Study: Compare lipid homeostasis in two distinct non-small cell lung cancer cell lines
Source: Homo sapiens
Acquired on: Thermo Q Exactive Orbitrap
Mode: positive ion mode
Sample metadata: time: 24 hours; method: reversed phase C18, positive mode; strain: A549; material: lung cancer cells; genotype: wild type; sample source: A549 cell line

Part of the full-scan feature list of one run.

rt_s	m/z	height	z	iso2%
865	600.605	3.6e5	1	-
865	598.598	3.5e5	1	-
865	589.569	3.5e5	-	-
865	602.612	3.3e5	1	-
865	346.321	3.3e5	-	-
865	588.566	3.2e5	-	-
865	604.619	3.2e5	-	-
865	624.605	2.8e5	-	-
865	701.532	2.8e5	1	-
865	354.348	2.8e5	-	-
865	352.342	2.5e5	-	-
866	614.571	1.9e6	1	17
866	313.273	1.1e6	1	-
866	624.544	6.1e5	1	-
866	639.593	5.9e5	-	-
866	644.613	4.8e5	1	73
866	626.552	3.4e5	-	-
866	627.555	3.1e5	-	-
866	635.501	5.4e5	1	-
868	870.674	2.6e5	-	-
868	606.542	2.5e5	-	-
868	848.767	2.4e5	-	-
868	881.711	2.4e5	-	-
870	851.702	1.4e6	-	-
870	847.688	1.2e6	-	-
870	857.722	7.8e5	-	-
870	419.315	5.2e5	-	-
870	832.663	4.7e5	1	-
870	850.631	3.8e5	-	-
870	871.676	3.3e5	1	-
870	780.628	2.9e5	1	-
870	493.428	2.6e5	-	-
871	840.386	3.2e6	1	12
871	844.679	1.7e6	1	57
871	848.691	1.2e6	-	-
871	849.694	1.1e6	1	-
871	852.683	1.1e6	1	-
871	828.648	1.1e6	1	46
871	859.728	9.1e5	1	63
871	856.719	7.7e5	-	-
871	855.716	7.7e5	-	-
871	858.725	7.4e5	-	-
871	862.739	5.1e5	1	75
871	853.710	4.8e5	-	-
871	831.660	4.5e5	-	-
871	866.661	4.3e5	1	61
871	816.343	3.5e5	-	-
871	874.663	3.5e5	1	-
871	835.670	3.3e5	-	-
871	869.671	3.2e5	-	-
871	566.549	2.9e5	-	-
871	781.458	2.8e5	-	-
871	531.461	2.4e5	-	-
872	697.660	7.9e5	-	-
872	854.716	7.0e5	-	-
872	303.217	2.7e5	-	-
872	379.393	2.4e5	-	-
873	809.666	3.7e5	-	-
873	828.685	2.6e5	-	-
875	839.697	2.8e6	1	-
875	821.728	1.1e6	1	-
875	829.754	6.6e5	1	78
875	833.768	3.6e5	1	75
875	897.655	3.1e5	1	53
876	906.259	1.4e6	1	71
876	822.674	7.4e5	1	25
876	610.567	3.6e5	1	-
876	651.622	3.3e5	-	-
876	649.616	2.4e5	-	-
877	648.553	1.6e6	1	54
877	643.598	1.2e6	1	48
877	342.299	6.4e5	-	-
877	656.580	5.5e5	1	99
877	660.592	4.6e5	1	77
877	655.636	4.5e5	1	70
877	653.629	4.3e5	-	-
877	676.660	3.7e5	1	-
877	654.572	3.4e5	-	-
877	654.634	3.0e5	-	-
877	620.600	2.7e5	-	-
877	652.626	2.6e5	-	-
878	608.560	6.6e5	1	-
878	645.541	6.0e5	1	-
878	655.576	3.4e5	-	-
878	883.740	3.0e5	-	-
878	652.567	2.9e5	-	-
878	716.654	2.7e5	-	-
878	339.289	2.6e5	-	-
878	624.631	2.5e5	1	-
879	873.706	1.5e6	1	96
879	877.719	1.1e6	-	-
879	879.722	6.4e5	1	-
879	895.686	5.0e5	1	79
879	605.550	4.8e5	1	-
879	899.701	3.1e5	1	54
879	887.751	2.8e5	1	70
880	369.351	3.1e6	-	-
880	870.696	1.7e6	1	56
880	696.578	9.0e5	-	-
880	892.677	4.4e5	1	61
880	1517.423	4.0e5	1	93
880	852.648	8.2e5	1	60
880	668.652	3.8e5	1	-
880	874.632	3.2e5	-	-
880	839.750	2.8e5	1	86
881	947.912	2.2e6	1	23
881	843.733	5.1e5	-	-
881	856.663	3.1e5	1	64
882	829.717	3.1e6	1	38
882	695.574	1.7e6	-	-
882	648.629	1.6e6	1	-
882	650.637	1.2e6	1	84
882	688.621	1.1e6	1	79
882	370.355	9.4e5	-	-
882	660.670	8.3e5	1	101
882	654.650	7.7e5	1	-
882	658.663	7.4e5	1	-
882	692.635	7.3e5	1	83
882	700.662	7.0e5	1	87
882	656.657	6.6e5	1	-
882	664.683	6.6e5	1	62
882	852.709	5.9e5	-	-
882	698.657	5.7e5	-	-
882	844.735	5.6e5	1	-
882	696.649	4.8e5	-	-
882	704.675	4.8e5	1	-
882	952.833	3.1e5	-	-
882	835.735	3.0e5	1	96
882	706.683	2.9e5	-	-
882	668.696	2.9e5	-	-
882	697.582	2.4e5	-	-
882	670.703	2.4e5	-	-
882	708.689	2.4e5	1	78
883	385.234	1.6e6	-	-
883	846.755	1.1e6	-	-
883	878.706	9.1e5	-	-
883	1026.930	8.1e5	1	26
883	884.726	6.8e5	-	-
883	683.608	4.6e5	-	-
883	885.741	4.1e5	1	-
883	838.715	4.0e5	-	-
883	666.636	2.8e5	-	-
883	711.548	2.7e5	-	-
883	888.738	2.4e5	-	-
884	989.863	2.1e6	1	26
884	1040.971	7.5e5	1	31
885	1288.115	2.4e5	-	-
886	660.614	1.3e6	1	27
886	658.612	7.5e5	1	-
886	618.618	7.3e5	1	-
886	620.625	3.6e5	1	-
886	636.629	3.4e5	1	44
886	900.803	2.5e5	1	-
886	622.632	2.4e5	-	-
887	896.710	5.1e5	1	80
887	903.734	3.2e5	1	-
887	674.568	2.9e5	1	-
887	899.719	4.7e5	1	94
887	676.575	3.1e5	-	-
889	745.632	2.7e5	1	-
890	740.676	5.9e5	1	-
893	923.718	3.6e5	1	-
893	1246.164	5.3e5	1	40
893	925.726	5.2e5	1	54
894	786.637	4.5e5	1	-
896	1266.133	3.4e6	1	39
896	1288.115	6.0e5	1	40
896	1339.222	2.6e5	1	-
897	846.294	7.6e5	1	68
897	791.501	4.3e5	1	-
898	720.687	3.0e5	1	-
901	808.740	1.0e6	-	-
901	868.731	4.9e5	1	67
901	862.711	3.7e5	1	41
901	814.697	2.8e5	-	-
902	767.444	4.7e5	1	-
902	872.744	2.4e5	1	83
904	643.586	2.6e5	1	-
906	349.259	3.4e5	-	-
907	995.913	3.2e5	1	36
907	734.664	2.8e5	1	-
908	712.681	3.5e5	1	-
910	778.692	3.4e5	1	-
910	860.891	2.8e5	-	-
911	863.901	5.0e5	-	-
911	865.908	4.5e5	1	87
911	851.860	2.7e5	-	-
911	869.921	2.6e5	1	50
912	865.713	1.2e6	1	31
912	851.758	3.1e5	1	-
912	855.773	3.0e5	1	80
913	825.774	7.9e5	-	-
913	847.757	7.4e5	1	58
913	853.765	3.5e5	-	-
913	862.898	3.2e5	-	-
913	535.544	3.1e5	1	-
913	855.875	2.9e5	-	-
915	862.787	2.5e5	1	-
916	700.719	6.9e5	1	49
916	861.894	4.4e5	-	-
916	859.888	3.7e5	-	-
916	864.904	3.6e5	-	-
916	857.880	3.3e5	1	-
916	853.867	3.0e5	-	-
916	826.778	2.7e5	-	-
916	445.277	2.6e5	-	-
917	682.658	3.3e6	1	-
917	648.687	3.3e6	1	72
917	688.679	2.9e6	1	68
917	640.660	2.8e6	1	-
917	680.652	2.5e6	-	-
917	650.644	2.2e6	1	94
917	654.658	2.1e6	1	85
917	681.652	2.0e6	-	-
917	662.684	1.9e6	1	105
917	666.697	1.8e6	1	65
917	652.700	1.6e6	1	76
917	660.677	1.5e6	1	-
917	824.770	1.5e6	-	-
917	692.692	1.3e6	1	74
917	658.671	1.3e6	1	-
917	656.713	1.0e6	1	90
917	696.706	9.8e5	1	91
917	670.711	7.8e5	1	83
917	660.726	6.8e5	1	69
917	830.697	6.5e5	1	-
917	674.725	5.3e5	1	80
917	365.302	4.9e5	1	-
917	498.384	4.6e5	-	-
917	770.677	4.0e5	1	-
917	1591.438	3.4e5	1	106
917	711.700	3.3e5	-	-
917	678.738	3.1e5	-	-
917	561.484	3.0e5	-	-
917	713.708	3.0e5	-	-
917	709.694	2.9e5	1	-
917	692.614	2.9e5	-	-
917	721.733	2.8e5	1	91
917	891.819	2.4e5	-	-
917	556.529	2.9e5	1	-
917	325.113	2.4e5	-	-
919	890.817	3.7e5	-	-
919	423.064	3.5e5	-	-
919	1250.136	2.8e5	1	43
921	568.565	2.5e5	-	-
921	451.450	2.5e5	-	-
921	618.591	2.4e5	1	-
922	656.582	1.5e6	1	-
922	981.279	8.3e5	1	50
922	980.279	8.2e5	-	-
922	951.884	6.3e5	1	-
922	661.538	6.2e5	1	-
922	834.677	5.6e5	1	69
922	700.650	5.0e5	1	55
922	1318.376	4.2e5	1	-
922	698.642	3.7e5	-	-
922	658.647	3.0e5	1	-
922	576.592	2.4e5	1	-
922	706.666	2.4e5	-	-
923	549.464	3.8e5	1	-
923	852.646	3.7e5	1	56
923	660.656	2.7e5	1	81
923	710.681	2.5e5	1	101
924	830.664	1.1e6	1	64
924	699.650	4.8e5	-	-
924	837.686	3.6e5	1	-
924	846.692	2.5e5	1	-
924	704.658	2.4e5	1	-
924	853.720	2.7e5	-	-
927	881.521	5.8e5	1	42
928	642.603	3.3e6	1	9
928	341.305	3.1e6	1	-
928	856.680	2.4e5	1	50
930	663.532	1.1e6	1	11
930	729.561	5.3e5	1	-
930	625.576	4.2e5	1	-
931	885.753	4.1e5	-	-
933	371.219	3.9e5	1	-
933	886.757	3.2e5	-	-
933	329.157	3.2e5	-	-
933	283.069	3.2e5	-	-
933	896.771	3.1e5	-	-
934	561.560	4.8e5	1	-
934	887.760	4.2e5	1	78
934	441.297	3.9e5	-	-
935	877.727	1.2e6	1	64
935	868.418	1.2e6	1	12
935	872.710	1.1e6	1	61
935	207.032	6.0e5	-	-
935	881.742	5.3e5	1	66
935	894.692	3.3e5	1	47
936	802.388	3.0e6	1	18
936	875.720	9.3e5	1	-
936	891.774	2.8e5	-	-
936	897.703	2.7e5	-	-
937	766.692	1.2e6	1	-
937	357.318	5.9e5	-	-
937	771.647	4.6e5	1	-
937	754.692	4.3e5	-	-
937	413.266	4.0e5	-	-
937	666.619	3.6e5	-	-
938	369.351	2.7e6	-	-
939	671.574	1.5e6	1	17
939	647.458	5.0e5	1	-
939	668.713	2.5e5	-	-
939	1648.428	2.4e5	1	-
940	652.660	4.4e5	1	50
940	664.700	2.9e5	1	93
940	726.696	2.9e5	-	-
941	674.642	2.8e5	-	-
941	662.694	2.4e5	-	-
942	898.728	8.8e5	1	64
942	370.354	8.1e5	1	-
942	913.771	2.4e5	-	-
943	901.737	8.7e5	1	101
943	905.751	6.9e5	1	60
943	1651.428	4.1e5	1	-
943	920.708	3.0e5	1	-
943	923.719	2.5e5	1	-
944	989.285	1.9e6	-	-
944	665.569	1.5e6	-	-
944	993.761	5.7e5	2	-
944	1960.536	4.8e5	1	-
944	696.686	3.9e5	1	-
944	995.911	3.9e5	1	28
944	680.588	3.0e5	-	-
944	718.668	2.4e5	1	-
944	355.070	5.2e5	1	-
944	371.101	4.7e5	1	-
944	445.120	3.2e5	1	-
945	801.694	1.5e6	1	20
945	329.242	4.0e5	1	-
950	920.312	9.7e5	1	70
950	381.297	8.7e5	-	-
951	911.805	7.9e5	1	-
951	646.650	3.3e5	1	92
951	688.649	3.2e5	1	60
951	343.209	2.5e5	-	-
951	906.849	1.9e6	1	27
951	872.769	3.9e5	-	-
951	301.211	3.6e5	-	-
951	666.658	2.9e5	1	-
953	371.162	4.0e5	-	-
953	926.739	3.0e5	1	72
953	925.729	2.8e5	-	-
953	929.747	2.7e5	1	66
962	835.758	4.1e5	-	-
963	852.802	2.8e6	1	24
963	857.757	1.2e6	1	-
963	839.710	2.9e5	1	-
963	873.773	2.7e5	-	-
963	578.513	2.5e5	-	-
965	575.503	4.5e5	1	-
967	657.601	5.1e5	-	-
967	357.146	4.3e5	-	-
968	754.692	4.4e5	1	-
968	859.763	2.9e5	-	-
970	411.326	3.7e5	-	-
970	978.849	2.5e5	-	-
971	679.585	5.1e5	-	-
974	740.713	2.9e5	1	-
974	883.837	2.7e5	-	-
974	1055.298	1.1e6	1	60
974	1054.297	9.6e5	-	-
975	881.830	2.8e5	-	-
975	896.939	2.7e5	-	-
976	884.900	3.8e5	-	-
976	871.856	3.7e5	-	-
977	894.933	4.6e5	-	-
977	865.837	3.5e5	1	96
978	877.876	9.1e5	1	107
978	881.890	9.0e5	1	73
978	875.870	7.2e5	1	-
978	873.863	5.1e5	1	-
978	699.599	4.4e5	1	-
978	884.839	4.3e5	1	89
978	882.832	4.1e5	-	-
978	897.943	3.4e5	-	-
978	869.850	3.3e5	-	-
978	900.891	2.4e5	-	-
978	863.829	2.4e5	1	-
979	895.936	5.1e5	-	-
979	872.860	3.2e5	-	-
979	894.873	3.1e5	1	100
979	888.851	2.8e5	-	-
980	891.923	8.3e5	1	85
980	889.917	7.6e5	1	-
980	887.910	6.5e5	1	-
980	727.566	4.3e5	1	-
980	880.826	3.7e5	-	-
980	749.548	3.6e5	1	-
980	1250.136	2.9e5	1	34
980	892.867	2.8e5	1	-
981	885.903	5.9e5	1	-
981	898.885	3.3e5	-	-
981	922.785	3.0e5	1	-
981	890.858	2.4e5	-	-
984	834.755	7.8e5	-	-
985	601.520	3.0e5	1	-
987	829.798	8.3e5	1	17
